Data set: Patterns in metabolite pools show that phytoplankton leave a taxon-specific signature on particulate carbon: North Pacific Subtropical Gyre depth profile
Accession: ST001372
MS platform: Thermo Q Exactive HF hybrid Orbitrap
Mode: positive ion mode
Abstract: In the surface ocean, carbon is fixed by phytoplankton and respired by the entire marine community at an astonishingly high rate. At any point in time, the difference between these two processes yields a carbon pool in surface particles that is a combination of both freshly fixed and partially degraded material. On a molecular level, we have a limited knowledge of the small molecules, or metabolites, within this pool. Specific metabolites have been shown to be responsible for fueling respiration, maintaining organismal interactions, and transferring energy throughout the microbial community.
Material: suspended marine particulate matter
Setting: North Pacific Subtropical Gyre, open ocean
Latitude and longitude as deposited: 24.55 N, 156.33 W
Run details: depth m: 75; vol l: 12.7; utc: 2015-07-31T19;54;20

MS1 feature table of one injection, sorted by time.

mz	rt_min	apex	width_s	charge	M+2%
294.000	3.29	1.2e5	3	-	-
226.975	3.29	8.0e4	3	-	-
187.962	3.29	4.7e4	2	-	-
225.991	3.29	4.1e4	3	-	-
166.991	3.29	3.7e4	2	-	-
142.960	3.29	3.7e4	3	-	-
140.962	3.29	3.3e4	3	-	-
126.972	3.30	4.3e5	2	-	-
112.018	3.30	3.8e5	3	-	-
196.048	3.30	3.2e5	3	2	-
128.951	3.30	3.0e5	3	-	-
141.984	3.30	2.8e5	2	-	-
109.023	3.30	2.7e5	3	-	-
167.999	3.30	2.7e5	3	-	-
90.948	3.30	2.5e5	2	-	-
151.938	3.30	2.3e5	2	-	-
158.986	3.30	1.9e5	3	-	-
200.973	3.30	1.9e5	3	-	-
170.961	3.30	1.9e5	2	-	-
117.960	3.30	1.9e5	3	-	-
196.017	3.30	1.8e5	3	-	-
114.965	3.30	1.8e5	3	-	-
116.972	3.30	1.7e5	2	-	-
112.967	3.30	1.7e5	3	-	-
170.985	3.30	1.6e5	3	-	-
308.858	3.30	1.6e5	2	-	-
138.995	3.30	1.6e5	2	-	-
318.887	3.30	1.6e5	2	-	-
165.983	3.30	1.5e5	3	-	-
144.982	3.30	1.5e5	3	-	-
129.979	3.30	1.5e5	3	-	-
100.510	3.30	1.5e5	2	-	-
185.965	3.30	1.4e5	2	-	-
137.988	3.30	1.2e5	3	-	-
140.951	3.30	1.0e5	2	-	-
310.855	3.30	8.9e4	2	-	-
178.991	3.30	8.6e4	3	-	-
97.969	3.30	7.9e4	2	-	-
173.957	3.30	7.2e4	2	-	-
114.972	3.30	6.1e4	3	-	-
328.916	3.30	5.9e4	2	-	-
287.889	3.30	5.8e4	2	-	-
252.973	3.30	5.6e4	3	-	-
176.952	3.30	5.4e4	2	-	-
176.954	3.30	5.4e4	2	-	-
118.968	3.30	5.4e4	2	-	-
98.014	3.30	5.2e4	3	-	-
90.508	3.30	5.1e4	3	-	-
132.975	3.30	5.1e4	2	-	-
215.983	3.30	5.0e4	2	-	-
171.960	3.30	5.0e4	2	-	-
155.988	3.30	4.9e4	3	-	-
142.967	3.30	4.6e4	2	-	-
144.938	3.30	4.6e4	2	-	-
131.534	3.30	4.5e4	2	-	-
146.980	3.30	4.5e4	2	-	-
135.970	3.30	4.4e4	2	-	-
151.941	3.30	4.3e4	2	-	-
127.972	3.30	4.3e4	3	-	-
189.959	3.30	4.3e4	4	-	-
159.017	3.30	4.2e4	3	-	-
96.961	3.30	3.6e4	3	-	-
162.949	3.30	3.4e4	2	-	-
244.957	3.30	3.3e4	2	-	-
203.931	3.30	3.3e4	2	-	-
213.983	3.31	5.0e5	2	-	-
110.522	3.31	4.7e5	3	-	-
99.513	3.31	3.8e5	3	-	-
180.990	3.31	2.9e5	3	-	-
223.989	3.31	2.6e5	3	-	-
155.991	3.31	2.0e5	3	-	-
195.994	3.31	1.7e5	3	-	-
99.014	3.31	1.7e5	2	-	-
97.515	3.31	1.6e5	3	-	-
215.980	3.31	1.6e5	2	-	-
186.981	3.31	1.4e5	3	-	-
133.927	3.31	1.4e5	2	-	-
130.967	3.31	1.0e5	174	-	-
139.963	3.31	1.0e5	2	-	-
181.988	3.31	9.3e4	3	-	-
224.012	3.31	9.0e4	3	-	-
183.986	3.31	8.3e4	3	-	-
231.970	3.31	8.0e4	2	-	-
217.105	3.31	7.1e4	3	-	-
111.522	3.31	7.0e4	2	-	-
140.996	3.31	6.7e4	2	-	-
175.535	3.31	6.5e4	3	-	-
213.960	3.31	6.5e4	3	-	-
110.519	3.31	6.5e4	3	-	-
113.017	3.31	6.3e4	3	-	-
157.974	3.31	6.2e4	2	-	-
146.961	3.31	6.0e4	4	-	-
161.970	3.31	5.5e4	3	-	-
200.996	3.31	5.1e4	3	-	-
98.962	3.31	5.0e4	2	-	-
125.964	3.31	4.8e4	3	-	-
181.015	3.31	4.0e4	2	-	-
147.945	3.31	3.7e4	2	-	-
212.012	3.31	3.6e4	2	-	-
168.999	3.31	3.4e4	1	-	-
